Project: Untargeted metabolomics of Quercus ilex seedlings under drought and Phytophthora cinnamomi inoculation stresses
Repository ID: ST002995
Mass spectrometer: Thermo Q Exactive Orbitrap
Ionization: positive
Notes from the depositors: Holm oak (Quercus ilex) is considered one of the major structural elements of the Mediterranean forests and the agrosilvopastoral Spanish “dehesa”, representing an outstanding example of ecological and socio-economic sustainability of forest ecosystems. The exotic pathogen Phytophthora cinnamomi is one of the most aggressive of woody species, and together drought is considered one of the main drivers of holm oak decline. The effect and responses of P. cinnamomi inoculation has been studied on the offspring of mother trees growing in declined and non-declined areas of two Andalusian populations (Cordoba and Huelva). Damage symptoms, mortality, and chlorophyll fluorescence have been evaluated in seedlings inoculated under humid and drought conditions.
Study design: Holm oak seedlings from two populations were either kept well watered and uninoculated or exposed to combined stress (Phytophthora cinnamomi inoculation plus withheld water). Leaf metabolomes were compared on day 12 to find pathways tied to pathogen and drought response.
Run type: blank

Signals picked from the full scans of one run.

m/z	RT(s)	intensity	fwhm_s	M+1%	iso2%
182.0286	630	2.5e5	3	-	-
465.3776	631	6.6e5	3	-	-
365.2656	631	3.1e5	5	-	-
252.1659	631	4.0e5	2	-	-
223.1299	631	2.2e5	8	-	-
369.2603	631	1.0e6	2	-	-
167.9824	631	3.8e5	128	-	-
89.0595	631	2.4e5	7	-	-
233.1467	632	3.5e5	4	-	-
115.0364	632	3.0e5	6	-	-
269.2084	632	2.6e5	7	-	-
223.0937	632	2.5e5	3	-	-
133.9602	632	2.5e5	3	-	-
325.2345	632	1.9e6	3	17	-
335.2917	632	4.7e5	3	-	-
432.2528	632	4.0e5	2	-	-
425.2864	632	3.8e5	3	-	-
369.2971	632	3.0e5	5	-	-
235.0848	632	2.9e5	3	-	-
158.9973	632	2.8e5	2	-	-
111.0802	632	2.5e5	3	-	-
554.8538	632	2.3e5	3	-	-
346.3310	632	2.0e6	2	25	-
415.2134	632	1.8e6	2	20	39
247.2415	632	1.5e6	2	-	-
360.3467	632	1.4e6	2	-	-
383.2637	632	1.3e6	2	-	-
473.2453	632	1.1e6	2	-	-
84.3165	632	9.8e5	2	-	-
467.2286	632	8.4e5	2	-	-
329.3049	632	4.2e5	2	-	-
423.2075	632	3.7e5	2	-	-
104.1068	632	3.0e5	10	-	-
223.0485	632	2.7e5	3	-	-
331.1583	632	2.5e5	2	-	-
125.0959	632	2.4e5	6	-	-
267.1199	632	2.4e5	4	-	-
167.9878	632	2.4e5	6	-	-
159.9691	633	4.2e5	49	-	-
316.2116	633	3.2e5	3	-	-
344.3151	633	5.6e5	3	-	-
166.0642	633	2.9e5	4	-	-
131.1622	633	2.8e5	2	-	-
76.0755	633	2.6e5	5	-	-
294.8877	633	2.3e5	3	-	-
291.2291	633	2.9e5	6	-	-
403.1905	633	2.8e5	18	-	-
200.9733	633	2.6e5	3	-	-
309.2762	634	3.1e5	12	-	-
361.2343	634	3.1e5	2	-	-
217.0467	634	2.7e5	16	-	-
133.0395	634	2.5e5	3	-	-
119.0602	634	2.2e5	4	-	-
427.3026	634	6.4e5	2	-	-
471.3284	634	4.1e5	2	-	-
194.1173	634	3.3e5	20	-	-
375.3227	634	2.9e5	2	-	-
167.0492	634	2.7e5	3	-	-
116.9816	635	9.6e5	9	-	-
340.3933	635	4.7e5	3	-	-
201.1133	635	4.6e5	3	-	-
131.9501	635	3.2e5	27	-	-
164.0011	635	2.7e5	8	-	-
193.0553	635	2.4e5	2	-	-
301.1229	635	2.1e5	5	-	-
377.2656	635	1.6e6	2	-	-
383.2759	635	8.4e5	2	-	-
409.1136	635	3.2e5	8	-	-
243.1200	635	2.1e5	2	-	-
284.2661	636	2.8e5	4	-	-
225.9993	636	2.6e5	5	-	-
201.0997	636	2.6e5	2	-	-
248.9371	636	2.5e5	3	-	-
107.0002	636	2.1e5	2	-	-
405.2029	636	6.9e5	3	-	-
237.0739	636	2.8e5	25	-	-
278.9227	636	2.8e5	2	-	-
241.1770	636	2.7e5	6	-	-
124.9721	636	2.3e5	2	-	-
215.0930	636	2.2e5	3	-	-
115.0364	636	3.1e5	26	-	-
303.2289	637	3.3e5	2	-	-
331.1582	637	2.4e5	8	-	-
300.2894	637	6.6e5	2	-	-
312.3618	637	4.1e5	6	-	-
322.2712	637	1.8e6	2	18	-
109.0624	637	2.7e5	10	-	-
133.0395	637	2.6e5	2	-	-
312.2588	638	2.3e5	2	-	-
139.9877	638	3.4e5	14	-	-
295.1875	638	3.1e5	19	-	-
223.1300	638	2.7e5	7	-	-
349.2707	638	2.6e5	6	-	-
127.0475	638	2.6e5	9	-	-
127.0343	638	2.5e5	7	-	-
488.3630	638	2.4e5	2	-	-
440.8688	638	2.3e5	2	-	-
149.0341	639	3.0e5	9	-	-
127.0727	639	2.5e5	6	-	-
174.0815	639	2.4e5	3	-	-
